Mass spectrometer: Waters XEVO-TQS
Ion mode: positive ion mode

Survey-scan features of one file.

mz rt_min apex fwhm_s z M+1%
138.792 0.90 4.0e7 19 - -
138.985 0.90 4.0e7 13 - -
138.857 0.90 4.0e7 13 - -
98.202 0.90 3.9e7 13 - -
97.817 0.90 3.8e7 13 - -
227.910 0.90 3.7e7 25 - -
97.881 0.90 3.7e7 16 - -
97.753 0.90 3.6e7 9 - -
138.728 0.90 3.4e7 16 - -
157.487 0.90 2.9e7 25 - -
199.997 0.90 2.8e7 25 - -
158.383 0.90 2.8e7 16 - -
142.250 0.90 2.8e7 16 - -
199.869 0.90 2.7e7 13 - -
200.125 0.90 2.7e7 19 - -
199.933 0.90 2.6e7 13 - -
200.061 0.90 2.5e7 13 - -
159.920 0.90 2.4e7 32 - -
199.741 0.90 2.4e7 9 - -
200.189 0.90 2.4e7 16 - -
159.856 0.90 2.3e7 13 - -
141.610 0.90 2.3e7 16 - -
162.609 1.16 1.0e7 266 - -
258.127 1.16 1.0e7 19 - -
163.505 1.21 8.7e7 221 - -
166.194 1.21 8.4e7 266 - -
204.863 1.21 6.3e7 111 - -
182.007 1.21 4.8e7 272 - -
181.943 1.21 4.7e7 275 - -
181.879 1.21 4.7e7 218 - -
181.687 1.21 4.1e7 221 - -
163.441 1.21 3.9e7 149 - -
181.623 1.21 3.4e7 275 - -
208.960 1.21 2.6e7 114 - -
321.824 1.21 2.6e7 161 - -
209.152 1.21 2.6e7 117 - -
181.559 1.21 2.5e7 272 - -
321.568 1.21 2.3e7 136 - -
324.001 1.21 2.0e7 111 - -
349.863 1.21 1.9e7 89 - -
211.073 1.21 1.8e7 158 - -
121.954 1.21 1.7e7 120 - -
182.327 1.21 1.7e7 272 - -
350.055 1.21 1.7e7 98 - -
346.086 1.21 1.6e7 108 - -
323.617 1.21 1.6e7 114 - -
211.137 1.21 1.6e7 187 - -
345.574 1.21 1.6e7 123 - -
323.809 1.21 1.6e7 155 - -
345.830 1.21 1.6e7 117 - -
163.121 1.21 1.5e7 234 - -
186.233 1.21 1.5e7 221 - -
164.593 1.21 1.5e7 240 - -
162.865 1.21 1.5e7 183 - -
185.657 1.21 1.5e7 196 - -
81.619 1.21 1.5e7 60 - -
321.440 1.21 1.4e7 158 - -
208.512 1.21 1.4e7 117 - -
325.857 1.21 1.4e7 111 - -
326.049 1.21 1.4e7 155 - -
324.129 1.21 1.4e7 168 - -
325.729 1.21 1.4e7 133 - -
324.193 1.21 1.4e7 155 - -
120.034 1.21 1.4e7 158 - -
81.363 1.21 1.4e7 60 - -
224.773 1.21 1.3e7 180 - -
325.601 1.21 1.3e7 111 - -
252.173 1.21 1.3e7 171 - -
154.542 1.21 1.2e7 165 - -
184.504 1.21 1.2e7 240 - -
326.113 1.21 1.2e7 123 - -
119.650 1.21 1.2e7 28 - -
81.427 1.21 1.2e7 57 - -
225.221 1.21 1.1e7 114 - -
105.116 1.21 1.1e7 41 - -
227.142 1.21 1.1e7 57 - -
226.822 1.21 1.1e7 92 - -
104.860 1.21 1.0e7 85 - -
105.052 1.21 9.8e6 38 - -
104.988 1.21 9.7e6 47 - -
163.953 1.27 1.3e8 278 - -
163.761 1.27 1.3e8 275 - -
164.081 1.27 1.3e8 278 - -
163.569 1.27 1.2e8 218 - -
165.938 1.27 9.8e7 221 - -
165.746 1.27 9.7e7 234 - -
166.130 1.27 9.6e7 221 - -
204.927 1.27 6.4e7 111 - -
204.991 1.27 6.2e7 206 - -
167.667 1.27 5.9e7 180 - -
205.055 1.27 5.9e7 114 - -
204.799 1.27 5.9e7 206 - -
205.183 1.27 5.9e7 196 - -
167.603 1.27 5.5e7 180 - -
204.735 1.27 5.3e7 193 - -
205.247 1.27 5.0e7 111 - -
204.671 1.27 5.0e7 111 - -
204.607 1.27 4.3e7 193 - -
181.751 1.27 3.9e7 272 - -
207.039 1.27 3.7e7 193 - -
207.103 1.27 3.6e7 117 - -
182.199 1.27 3.6e7 275 - -
206.911 1.27 3.6e7 215 - -
207.167 1.27 3.5e7 114 - -
206.847 1.27 3.5e7 120 - -
206.783 1.27 3.5e7 114 - -
183.608 1.27 3.0e7 218 - -
166.834 1.27 3.0e7 123 - -
207.232 1.27 3.0e7 108 - -
208.768 1.27 2.9e7 108 - -
209.024 1.27 2.9e7 111 - -
208.896 1.27 2.7e7 120 - -
209.088 1.27 2.7e7 114 - -
208.832 1.27 2.6e7 127 - -
321.760 1.27 2.5e7 117 - -
321.696 1.27 2.5e7 149 - -
322.080 1.27 2.4e7 152 - -
321.632 1.27 2.4e7 155 - -
322.016 1.27 2.3e7 161 - -
183.544 1.27 2.3e7 221 - -
181.495 1.27 2.2e7 269 - -
155.118 1.27 2.0e7 165 - -
154.926 1.27 2.0e7 117 - -
347.751 1.27 1.9e7 82 - -
349.927 1.27 1.9e7 70 - -
347.879 1.27 1.9e7 63 - -
321.504 1.27 1.9e7 117 - -
155.054 1.27 1.9e7 142 - -
154.990 1.27 1.9e7 168 - -
345.638 1.27 1.8e7 79 - -
154.670 1.27 1.8e7 117 - -
347.943 1.27 1.8e7 101 - -
347.623 1.27 1.8e7 73 - -
154.734 1.27 1.8e7 146 - -
210.881 1.27 1.8e7 114 - -
345.958 1.27 1.8e7 85 - -
349.735 1.27 1.8e7 63 - -
323.937 1.27 1.8e7 165 - -
345.766 1.27 1.8e7 114 - -
223.237 1.27 1.7e7 127 - -
349.799 1.27 1.7e7 101 - -
222.660 1.27 1.7e7 117 - -
345.702 1.27 1.7e7 108 - -
349.991 1.27 1.7e7 101 - -
322.208 1.27 1.7e7 120 - -
348.007 1.27 1.7e7 101 - -
347.815 1.27 1.7e7 92 - -
164.658 1.27 1.7e7 120 - -
345.894 1.27 1.7e7 111 - -
347.495 1.27 1.6e7 73 - -
347.687 1.27 1.6e7 76 - -
346.022 1.27 1.6e7 98 - -
348.071 1.27 1.6e7 85 - -
347.559 1.27 1.6e7 76 - -
349.671 1.27 1.6e7 82 - -
349.607 1.27 1.6e7 82 - -
345.510 1.27 1.6e7 82 - -
351.016 1.27 1.6e7 79 - -
324.065 1.27 1.5e7 127 - -
223.301 1.27 1.5e7 47 - -
349.543 1.27 1.5e7 92 - -
210.689 1.27 1.4e7 155 - -
323.553 1.27 1.4e7 120 - -
348.135 1.27 1.4e7 32 - -
350.824 1.27 1.4e7 92 - -
225.029 1.27 1.4e7 114 - -
350.695 1.27 1.4e7 85 - -
350.119 1.27 1.3e7 79 - -
350.760 1.27 1.3e7 70 - -
346.150 1.27 1.3e7 104 - -
210.112 1.27 1.3e7 108 - -
325.985 1.27 1.3e7 171 - -
120.162 1.27 1.3e7 202 - -
325.665 1.27 1.3e7 155 - -
350.888 1.27 1.3e7 79 - -
323.489 1.27 1.3e7 142 - -
119.778 1.27 1.2e7 196 - -
350.567 1.27 1.2e7 38 - -
322.272 1.27 1.2e7 180 - -
185.593 1.27 1.2e7 234 - -
227.078 1.27 1.1e7 76 - -
325.473 1.27 1.1e7 101 - -
208.320 1.27 1.1e7 70 - -
351.144 1.27 1.1e7 22 - -
351.080 1.27 1.1e7 38 - -
164.529 1.27 1.0e7 209 - -
351.784 1.27 1.0e7 70 - -
224.645 1.27 1.0e7 269 - -
325.537 1.27 1.0e7 120 - -
351.656 1.27 1.0e7 22 - -
350.439 1.27 9.9e6 16 - -
351.720 1.27 9.5e6 25 - -
348.903 1.27 9.2e6 54 - -
225.285 1.27 8.7e6 25 - -
164.017 1.32 1.3e8 275 - -
163.889 1.32 1.3e8 278 - -
163.825 1.32 1.3e8 278 - -
163.697 1.32 1.3e8 272 - -
164.145 1.32 1.3e8 272 - -
163.633 1.32 1.3e8 234 - -
164.209 1.32 1.3e8 209 - -
166.002 1.32 9.8e7 237 - -
164.273 1.32 9.8e7 206 - -
166.066 1.32 9.6e7 263 - -
165.874 1.32 9.6e7 234 - -
165.810 1.32 9.5e7 202 - -
165.682 1.32 9.2e7 212 - -
165.618 1.32 8.2e7 212 - -
167.859 1.32 7.1e7 127 - -
165.554 1.32 7.0e7 209 - -
167.795 1.32 6.9e7 111 - -
167.923 1.32 6.9e7 130 - -
167.987 1.32 6.7e7 215 - -
168.051 1.32 6.3e7 212 - -
167.731 1.32 6.2e7 190 - -
205.119 1.32 6.2e7 127 - -
168.115 1.32 6.1e7 212 - -
168.179 1.32 6.0e7 209 - -
166.258 1.32 5.9e7 266 - -
164.337 1.32 5.3e7 114 - -
165.490 1.32 5.0e7 117 - -
167.539 1.32 4.5e7 202 - -
168.243 1.32 4.5e7 202 - -
181.815 1.32 4.2e7 263 - -
182.135 1.32 4.2e7 275 - -
182.071 1.32 4.2e7 272 - -
166.322 1.32 3.9e7 114 - -
204.543 1.32 3.7e7 101 - -
183.736 1.32 3.6e7 209 - -
166.898 1.32 3.3e7 114 - -
166.962 1.32 3.2e7 130 - -
167.090 1.32 3.2e7 114 - -
166.770 1.32 3.1e7 120 - -
167.026 1.32 3.0e7 120 - -
166.706 1.32 2.9e7 133 - -
182.263 1.32 2.9e7 272 - -
167.154 1.32 2.9e7 114 - -
167.474 1.32 2.9e7 196 - -
166.578 1.32 2.7e7 101 - -
168.307 1.32 2.7e7 114 - -
166.642 1.32 2.5e7 120 - -
166.386 1.32 2.0e7 111 - -
165.426 1.32 1.8e7 120 - -
154.798 1.32 1.7e7 136 - -
350.952 1.32 1.5e7 73 - -
168.371 1.32 1.5e7 183 - -
224.965 1.32 1.4e7 111 - -
325.921 1.32 1.4e7 183 - -
209.856 1.32 1.4e7 95 - -
222.596 1.32 1.3e7 215 - -
81.491 1.32 1.3e7 60 - -
81.235 1.32 1.3e7 51 - -
225.157 1.32 1.3e7 266 - -
349.415 1.32 1.3e7 66 - -
349.479 1.32 1.3e7 108 - -
119.714 1.32 1.2e7 38 - -
348.199 1.32 1.2e7 16 - -
81.171 1.32 1.2e7 41 - -
350.631 1.32 1.2e7 63 - -
224.709 1.32 1.2e7 263 - -
163.249 1.32 1.2e7 47 - -
104.924 1.32 1.2e7 47 - -
350.183 1.32 1.2e7 28 - -
222.532 1.32 1.2e7 101 - -
210.176 1.32 1.1e7 120 - -
169.011 1.32 1.1e7 114 - -
168.819 1.32 1.1e7 70 - -
209.664 1.32 1.0e7 101 - -
350.503 1.32 1.0e7 22 - -
226.694 1.32 1.0e7 41 - -
159.792 1.32 9.7e6 123 - -
224.581 1.32 9.6e6 32 - -
210.561 1.32 9.6e6 54 - -
348.711 1.32 9.4e6 44 - -
211.905 1.32 9.3e6 25 - -
206.015 1.32 8.8e6 22 - -
168.755 1.32 8.1e6 57 - -
167.218 1.37 2.3e7 123 - -
184.760 1.37 2.0e7 259 - -
204.479 1.37 1.9e7 120 - -
209.792 1.37 1.4e7 108 - -
226.950 1.37 1.1e7 98 - -
209.728 1.37 1.1e7 85 - -
120.226 1.37 1.1e7 146 - -
201.726 1.37 1.0e7 70 - -
167.346 1.37 9.4e6 44 - -
257.935 1.37 9.1e6 32 - -
81.555 1.42 1.4e7 60 - -
224.901 1.42 1.4e7 234 - -
210.240 1.42 1.1e7 22 - -
124.131 1.48 1.5e7 85 - -
123.875 1.48 1.4e7 187 - -
209.984 1.48 1.2e7 117 - -
184.440 1.48 1.1e7 73 - -
201.790 1.48 1.1e7 92 - -
123.683 1.48 1.0e7 54 - -
160.112 1.53 1.2e7 149 - -
226.117 1.53 9.7e6 41 - -
124.323 1.53 9.4e6 22 - -
348.839 1.53 9.3e6 38 - -
226.181 1.53 9.0e6 35 - -
123.747 1.58 1.4e7 95 - -
162.801 1.58 1.4e7 212 - -
252.237 1.58 1.2e7 149 - -
251.597 1.58 1.0e7 85 - -
225.861 1.58 8.5e6 54 - -
124.259 1.63 1.4e7 66 - -
251.789 1.63 1.2e7 190 - -
209.920 1.63 1.2e7 130 - -
251.725 1.63 1.1e7 165 - -
226.758 1.63 1.1e7 41 - -
159.728 1.63 1.0e7 76 - -
324.257 1.63 9.6e6 25 - -
228.102 1.63 9.4e6 28 - -
155.182 1.69 1.7e7 183 - -
81.747 1.69 1.3e7 35 - -
168.947 1.69 9.5e6 32 - -
187.129 1.69 9.1e6 25 - -
159.600 1.69 8.6e6 22 - -
158.383 1.74 1.2e7 202 - -
211.265 1.74 1.0e7 168 - -
168.883 1.74 9.7e6 32 - -
228.038 1.79 8.7e6 35 - -
198.461 1.85 1.0e7 168 - -
323.425 1.85 1.0e7 60 - -
321.376 1.85 1.0e7 54 - -
348.199 1.85 9.7e6 22 - -
139.113 1.85 9.0e6 228 - -
185.529 1.90 1.1e7 70 - -
348.135 1.90 1.0e7 63 - -
212.033 1.90 1.0e7 60 - -
321.888 1.95 2.6e7 123 - -
200.894 1.95 2.2e7 209 - -
247.116 1.95 1.3e7 63 - -
246.924 1.95 1.3e7 57 - -
325.793 1.95 1.2e7 161 - -
200.509 1.95 1.0e7 98 - -
206.463 1.95 1.0e7 95 - -
326.177 1.95 9.3e6 63 - -
325.025 1.95 7.5e6 41 - -
322.144 2.00 1.9e7 161 - -
246.988 2.00 1.3e7 57 - -
225.989 2.00 9.1e6 51 - -
198.525 2.06 2.5e7 180 - -
246.860 2.06 1.5e7 60 - -
246.796 2.06 1.3e7 47 - -
246.668 2.06 1.1e7 32 - -
160.048 2.06 1.0e7 101 - -
200.061 2.06 9.7e6 95 - -
368.108 2.06 9.1e6 85 - -
247.180 2.11 1.5e7 66 - -
247.052 2.11 1.5e7 51 - -
247.244 2.11 1.2e7 63 - -
199.997 2.11 1.0e7 180 - -
247.372 2.11 9.6e6 41 - -
211.841 2.11 8.1e6 44 - -
246.732 2.16 1.2e7 41 - -
159.920 2.16 1.1e7 108 - -
211.905 2.16 8.4e6 28 - -
184.952 2.21 2.2e7 256 - -
185.208 2.21 1.8e7 253 - -
323.745 2.21 1.7e7 133 - -
142.250 2.21 1.1e7 161 - -
223.301 2.21 9.4e6 16 - -
138.857 2.21 9.3e6 221 - -
367.788 2.27 9.4e6 44 - -
200.189 2.27 9.1e6 47 - -
186.937 2.27 7.9e6 41 - -
367.660 2.27 7.5e6 25 - -
199.421 2.32 1.2e7 142 - -
139.049 2.32 1.0e7 234 - -
228.102 2.32 9.0e6 38 - -
247.308 2.37 9.8e6 41 - -
97.945 2.37 9.4e6 190 - -
210.561 2.37 9.1e6 28 - -
139.241 2.37 8.2e6 114 - -
104.796 2.37 7.8e6 25 - -
163.249 2.43 9.9e6 25 - -
227.974 2.43 8.6e6 47 - -
200.125 2.43 8.6e6 136 - -
160.176 2.43 8.6e6 85 - -
104.988 2.43 8.3e6 44 - -
139.177 2.53 8.4e6 127 - -
104.924 2.53 7.8e6 38 - -
367.724 2.53 7.7e6 51 - -
98.074 2.58 1.0e7 171 - -
98.009 2.58 1.0e7 158 - -
331.939 2.64 2.0e7 155 - -
98.202 2.64 8.5e6 114 - -
98.266 2.64 7.4e6 35 - -
332.067 2.69 2.2e7 165 - -
332.451 2.69 2.0e7 158 - -
199.933 2.69 8.5e6 41 - -
97.753 2.69 8.0e6 25 - -
138.985 2.74 9.5e6 250 - -
168.883 2.74 7.4e6 28 - -
331.875 2.79 1.6e7 139 - -
367.980 2.79 1.1e7 193 - -
184.440 2.79 9.4e6 22 - -
226.886 2.79 9.0e6 41 - -
